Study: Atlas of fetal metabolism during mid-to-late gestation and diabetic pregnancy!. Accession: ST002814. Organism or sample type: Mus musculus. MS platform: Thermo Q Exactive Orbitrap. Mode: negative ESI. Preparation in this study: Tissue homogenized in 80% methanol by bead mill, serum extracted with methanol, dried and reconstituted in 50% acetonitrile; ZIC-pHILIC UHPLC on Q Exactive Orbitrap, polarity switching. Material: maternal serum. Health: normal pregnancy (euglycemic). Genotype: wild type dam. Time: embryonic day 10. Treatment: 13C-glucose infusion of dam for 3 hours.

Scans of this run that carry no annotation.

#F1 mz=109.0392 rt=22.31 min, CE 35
54.695 59%
54.893 57%
68.880 71%
71.408 74%
73.722 62%
79.167 74%
91.243 100%
92.200 66%
95.309 68%

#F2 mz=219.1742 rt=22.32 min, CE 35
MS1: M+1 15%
219.086 1%
219.130 1%
219.174 100%

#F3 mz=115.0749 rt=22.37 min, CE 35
59.012 9%
68.994 23%
71.012 100%
71.049 20%
74.992 23%
115.075 66%

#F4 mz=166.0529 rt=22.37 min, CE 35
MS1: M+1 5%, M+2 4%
60.992 2%
68.994 11%
79.956 37%
80.964 3%
122.031 1%
122.966 5%
140.977 2%
166.053 100%

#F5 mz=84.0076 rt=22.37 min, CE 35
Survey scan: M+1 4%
52.143 70%
71.232 100%
73.116 71%
76.640 77%

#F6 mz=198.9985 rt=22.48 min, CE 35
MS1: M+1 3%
58.992 22%
68.994 24%
78.957 5%
128.995 100%
130.990 3%
146.986 15%
154.958 16%
172.975 3%
180.955 2%

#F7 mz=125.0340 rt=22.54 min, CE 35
52.229 73%
53.459 81%
54.035 78%
61.203 73%
72.491 85%
84.296 87%
90.144 84%
109.717 94%
125.034 100%

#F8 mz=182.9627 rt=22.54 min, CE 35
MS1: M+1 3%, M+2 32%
108.874 2%
112.960 100%
112.984 6%
113.874 3%
179.223 3%
182.963 8%

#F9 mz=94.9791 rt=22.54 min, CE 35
76.968 100%
94.979 73%

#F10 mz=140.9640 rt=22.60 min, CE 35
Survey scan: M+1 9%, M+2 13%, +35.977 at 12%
56.994 2%
74.992 100%
75.993 9%
140.964 4%

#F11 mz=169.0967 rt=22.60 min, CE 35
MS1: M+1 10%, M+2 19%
94.991 13%
169.097 100%

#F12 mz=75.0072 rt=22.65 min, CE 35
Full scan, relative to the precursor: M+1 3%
55.165 4%
58.901 4%
69.293 3%
72.992 4%
73.165 3%
75.007 100%

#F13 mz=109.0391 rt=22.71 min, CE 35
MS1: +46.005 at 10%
50.350 94%
51.414 100%
53.700 82%
54.507 95%

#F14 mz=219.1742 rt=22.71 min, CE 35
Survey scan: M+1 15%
219.090 1%
219.140 1%
219.174 100%
219.219 1%
219.247 1%
219.269 1%

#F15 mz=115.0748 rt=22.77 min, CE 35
53.980 6%
59.012 9%
68.994 19%
71.012 100%
71.049 34%
74.992 21%
75.878 6%
97.074 8%
105.905 8%
115.075 63%

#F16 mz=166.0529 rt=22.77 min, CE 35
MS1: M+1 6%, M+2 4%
60.992 2%
68.994 10%
79.956 34%
80.964 3%
122.966 5%
140.976 2%
166.053 100%

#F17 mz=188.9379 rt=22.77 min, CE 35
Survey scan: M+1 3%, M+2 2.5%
56.994 71%
59.984 13%
63.996 3%
82.974 4%
90.958 3%
99.041 6%
104.940 3%
114.964 21%
148.961 27%
162.959 6%
171.119 4%
188.938 100%

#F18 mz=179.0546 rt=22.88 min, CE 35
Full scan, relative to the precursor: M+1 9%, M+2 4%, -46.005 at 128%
59.961 14%
71.012 13%
85.028 26%
87.007 94%
94.991 23%
98.855 14%
99.007 29%
134.972 22%
153.071 13%
161.045 100%
179.054 87%

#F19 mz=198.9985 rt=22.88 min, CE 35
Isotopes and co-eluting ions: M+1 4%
58.992 19%
68.994 26%
128.995 100%
146.986 14%
154.958 6%

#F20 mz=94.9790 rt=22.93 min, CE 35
76.968 100%
94.979 54%

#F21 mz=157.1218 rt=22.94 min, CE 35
71.012 3%
74.992 4%
90.970 79%
113.059 6%
113.095 5%
134.972 5%
157.122 100%

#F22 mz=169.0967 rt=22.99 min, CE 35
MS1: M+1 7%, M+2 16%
71.012 6%
125.096 12%
142.122 9%
169.096 100%

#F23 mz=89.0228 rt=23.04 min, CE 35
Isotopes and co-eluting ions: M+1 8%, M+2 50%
59.012 7%
73.010 5%
76.976 3%
89.023 100%

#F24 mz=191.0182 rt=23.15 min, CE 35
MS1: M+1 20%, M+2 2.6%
68.013 4%
69.894 3%
69.898 3%
71.910 3%
73.028 4%
85.028 29%
87.007 52%
88.010 7%
111.007 100%
112.011 8%
124.974 4%
129.018 8%
166.054 4%
191.017 5%

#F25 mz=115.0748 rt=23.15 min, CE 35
59.012 9%
68.994 13%
71.012 100%
71.049 24%
115.075 74%

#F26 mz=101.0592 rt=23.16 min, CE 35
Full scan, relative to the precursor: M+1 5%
56.994 100%
60.992 52%
61.987 4%
99.041 4%
101.059 81%

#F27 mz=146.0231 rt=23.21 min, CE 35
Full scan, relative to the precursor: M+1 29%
50.952 67%
85.028 100%
87.008 97%
101.023 85%

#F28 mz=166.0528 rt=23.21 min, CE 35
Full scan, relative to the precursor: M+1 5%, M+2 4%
68.994 8%
79.956 34%
80.964 3%
122.966 2%
140.977 1%
166.053 100%

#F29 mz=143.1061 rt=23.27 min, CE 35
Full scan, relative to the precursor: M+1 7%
78.998 9%
99.043 14%
99.080 5%
99.924 5%
137.088 7%
143.106 100%

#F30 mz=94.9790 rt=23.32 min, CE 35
76.968 100%
94.979 48%

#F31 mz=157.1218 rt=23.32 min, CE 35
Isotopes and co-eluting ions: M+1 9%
54.926 3%
61.885 3%
90.970 11%
111.013 3%
113.059 12%
129.054 4%
134.972 6%
157.122 100%

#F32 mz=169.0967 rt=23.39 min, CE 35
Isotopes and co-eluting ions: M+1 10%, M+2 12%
71.012 6%
99.907 4%
125.096 8%
169.097 100%

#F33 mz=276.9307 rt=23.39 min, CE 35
115.069 3%
130.030 3%
183.006 3%
258.918 26%
276.930 100%

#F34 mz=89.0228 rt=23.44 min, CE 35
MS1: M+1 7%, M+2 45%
59.012 4%
65.919 3%
73.010 6%
89.023 100%

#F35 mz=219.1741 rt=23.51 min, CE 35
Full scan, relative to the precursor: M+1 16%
133.064 1%
219.174 100%

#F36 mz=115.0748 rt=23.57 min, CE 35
53.957 6%
68.994 10%
71.012 100%
71.049 17%
89.992 6%
115.075 54%

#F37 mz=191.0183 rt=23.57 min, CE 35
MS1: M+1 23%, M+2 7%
73.028 8%
80.041 9%
83.979 7%
85.028 36%
87.007 61%
106.848 8%
111.007 100%

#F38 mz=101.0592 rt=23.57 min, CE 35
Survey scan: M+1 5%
56.994 90%
60.992 48%
61.987 2%
73.028 2%
99.041 4%
101.059 100%

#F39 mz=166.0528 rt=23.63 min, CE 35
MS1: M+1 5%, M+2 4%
68.994 8%
79.956 37%
80.964 3%
122.966 1%
166.053 100%

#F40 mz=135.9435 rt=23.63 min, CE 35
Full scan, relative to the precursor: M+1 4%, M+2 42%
109.940 100%
110.944 2%
135.943 65%
